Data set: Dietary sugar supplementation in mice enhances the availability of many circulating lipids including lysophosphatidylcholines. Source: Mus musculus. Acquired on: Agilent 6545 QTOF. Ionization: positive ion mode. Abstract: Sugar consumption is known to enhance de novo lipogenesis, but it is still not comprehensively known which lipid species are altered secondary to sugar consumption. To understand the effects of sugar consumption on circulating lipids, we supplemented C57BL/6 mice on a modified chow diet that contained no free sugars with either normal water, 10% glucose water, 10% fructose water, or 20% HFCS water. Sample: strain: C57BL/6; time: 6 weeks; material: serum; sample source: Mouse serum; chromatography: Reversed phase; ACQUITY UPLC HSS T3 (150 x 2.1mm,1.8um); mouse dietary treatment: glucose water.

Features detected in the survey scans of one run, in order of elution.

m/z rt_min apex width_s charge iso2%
864.5 25.28 3.3e2 13 - -
515.4 25.28 1.3e3 13 - -
678.5 25.28 3.0e2 3 - -
1045.0 25.31 3.1e2 4 - -
974.9 25.32 4.0e2 4 - -
948.9 25.33 4.1e2 5 - -
529.4 25.34 7.1e2 14 - -
488.4 25.35 3.3e2 3 - -
1263.2 25.38 6.4e2 6 1 -
429.4 25.38 4.2e2 18 - -
530.4 25.38 2.8e2 3 - -
766.5 25.39 2.6e2 6 - -
239.2 25.43 4.7e2 12 - -
370.4 25.43 3.2e2 3 - -
502.4 25.44 5.9e2 68 - -
482.4 25.44 4.1e2 7 - -
908.6 25.44 2.7e2 6 - -
690.6 25.45 3.4e2 12 - -
792.6 25.47 3.9e2 94 - -
283.3 25.49 1.3e3 24 - -
849.5 25.49 2.9e2 4 - -
515.4 25.50 1.3e3 20 - -
526.4 25.50 5.3e2 3 - -
488.4 25.50 3.1e2 6 - -
805.5 25.50 3.0e2 4 - -
440.4 25.51 5.0e2 102 - -
529.4 25.56 5.3e2 3 - -
722.5 25.57 2.9e2 8 - -
744.5 25.58 3.7e2 13 - -
488.4 25.59 3.2e2 4 - -
700.4 25.60 3.5e2 12 - -
283.3 25.66 1.2e3 5 - -
672.4 25.67 4.2e2 23 - -
690.6 25.70 3.8e2 10 - -
788.5 25.71 3.3e2 4 - -
656.4 25.72 3.1e2 5 - -
1483.2 25.81 3.3e2 2 1 -
526.4 25.82 3.5e2 8 - -
617.5 25.84 2.8e2 4 - -
722.5 25.87 3.1e2 9 - -
700.4 25.88 3.6e2 6 - -
515.4 25.89 1.4e3 5 - -
482.4 25.96 3.2e2 3 - -
283.3 25.97 1.1e3 7 - -
239.2 25.98 5.3e2 19 - -
473.4 25.98 4.6e2 58 - -
820.5 26.06 3.4e2 10 - -
515.4 26.06 1.4e3 17 - -
283.3 26.06 9.9e2 2 - -
526.4 26.10 3.1e2 6 - -
283.3 26.11 8.4e2 2 - -
656.4 26.11 3.1e2 7 - -
529.4 26.13 7.3e2 65 - -
864.5 26.14 3.8e2 8 - -
672.4 26.16 4.1e2 18 - -
283.3 26.18 1.0e3 5 - -
515.4 26.20 1.4e3 6 - -
488.4 26.20 4.2e2 9 - -
836.6 26.22 3.1e2 4 - -
810.6 26.22 2.8e2 3 - -
864.5 26.25 3.0e2 5 - -
482.4 26.25 3.7e2 19 - -
761.5 26.27 2.8e2 3 - -
700.4 26.28 3.3e2 7 - -
488.4 26.34 4.1e2 22 - -
864.5 26.35 2.8e2 6 - -
239.2 26.37 6.2e2 21 - -
515.4 26.39 1.3e3 7 - -
284.3 26.39 4.3e2 32 - -
283.3 26.41 1.3e3 13 - -
283.3 26.45 1.0e3 2 - -
515.4 26.47 1.2e3 5 - -
1103.0 26.48 3.4e2 3 - -
656.4 26.48 3.0e2 4 - -
744.5 26.49 2.9e2 12 - -
788.5 26.50 3.6e2 3 - -
766.5 26.50 2.7e2 3 - -
283.3 26.50 1.2e3 4 - -
700.4 26.55 3.0e2 9 - -
515.4 26.56 1.3e3 12 - -
526.4 26.56 3.4e2 10 - -
980.6 26.57 3.0e2 3 - -
908.6 26.59 3.2e2 7 - -
836.6 26.62 3.3e2 18 - -
744.5 26.65 3.3e2 3 - -
908.6 26.66 2.8e2 3 - -
482.4 26.68 3.3e2 6 - -
440.4 26.69 5.4e2 30 - -
805.5 26.72 3.2e2 3 - -
526.4 26.74 2.9e2 3 - -
283.3 26.75 1.1e3 12 - -
820.5 26.77 3.4e2 5 - -
283.3 26.84 7.8e2 5 - -
700.4 26.84 3.1e2 3 - -
678.5 26.88 3.0e2 2 - -
283.3 26.90 1.3e3 3 - -
